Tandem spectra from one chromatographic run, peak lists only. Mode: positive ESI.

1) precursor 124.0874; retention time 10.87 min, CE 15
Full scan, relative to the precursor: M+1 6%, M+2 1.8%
strong (>30%): 110.5218 124.0869

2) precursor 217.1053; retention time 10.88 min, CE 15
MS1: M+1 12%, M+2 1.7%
strong (>30%): 102.0160 109.0097 109.0759 135.0913 145.0834 173.0957 177.1017 184.0602 187.0432 217.1060

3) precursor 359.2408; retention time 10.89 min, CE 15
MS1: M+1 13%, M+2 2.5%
strong (>30%): 359.2392
medium (5-30%): 233.9911 335.3098
weak (<5%): 135.0044 158.0301 186.9046 215.1416 217.8026 219.8365 220.1012 261.1317 320.1564 325.1172 329.7046 341.9782 342.3207

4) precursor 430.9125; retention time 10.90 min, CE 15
strong (>30%): 146.0952 184.8868 193.0831 285.1010 318.2554 320.2077 366.1684 372.1674 389.0444 393.2494 404.0456

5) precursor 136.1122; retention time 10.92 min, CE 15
strong (>30%): 121.0385 121.0429

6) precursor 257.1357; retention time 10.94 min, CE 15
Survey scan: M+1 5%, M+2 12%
strong (>30%): 109.0653 121.0058 122.0479 135.0964 143.0861 154.0653 162.1275 176.1142 179.1173 188.1108 190.1327 197.0323 199.0407 217.0415 217.1680 241.1100 241.1408
medium (5-30%): 147.1312

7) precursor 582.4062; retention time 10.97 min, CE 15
strong (>30%): 582.3985
medium (5-30%): 112.1143 156.1505 175.9451 176.9385 177.7956 199.2435 205.8309 246.2097 296.1034 304.1871 320.0167 323.0153 333.2120 345.7715 385.1589 420.7222 442.1810 451.2831 462.3529 464.2559 491.1855 496.4962 507.5079 521.9393 535.9143 552.5197 578.5863

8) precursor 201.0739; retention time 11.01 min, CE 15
strong (>30%): 122.0695 123.0809 146.0228 147.0563 147.0795 149.1062 157.0649 161.0692 187.9697 192.8468

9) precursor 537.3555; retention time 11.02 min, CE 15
strong (>30%): 224.0345 232.8940 247.0370 258.2796 281.0517 282.0506 295.1487 317.1373 439.1805 474.0226 523.4118
medium (5-30%): 128.9542 142.0760 326.8415

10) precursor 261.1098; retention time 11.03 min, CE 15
strong (>30%): 121.0300 133.0874 162.1017 162.1275 163.1224 173.1079 177.1511

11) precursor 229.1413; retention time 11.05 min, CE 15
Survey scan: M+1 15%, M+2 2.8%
strong (>30%): 133.0565 133.9832 157.8745 174.1307 182.9428 194.0966 199.0980 203.7779 229.1389
medium (5-30%): 110.9372 111.0753 111.8625 115.0535 126.9590 131.8393 132.0827 133.0010 135.0928 135.1212 154.1488 155.1192 162.8071 165.0235 193.1171 195.9387 196.2083 220.8171 221.8871

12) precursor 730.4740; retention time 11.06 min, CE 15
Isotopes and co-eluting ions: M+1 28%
strong (>30%): 730.4746
medium (5-30%): 463.7094
weak (<5%): 108.0860 311.2187 322.1859 350.8767 400.7967 420.6970 439.2391 440.9236 464.8242 508.2773 509.5555 515.7424 528.4089 546.8487 549.4321 557.8242 564.4590 603.0701 620.9641 650.3400 655.2009 665.4219 667.3463 673.0267 707.0930 722.1483

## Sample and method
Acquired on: Waters SYNAPT G2-S
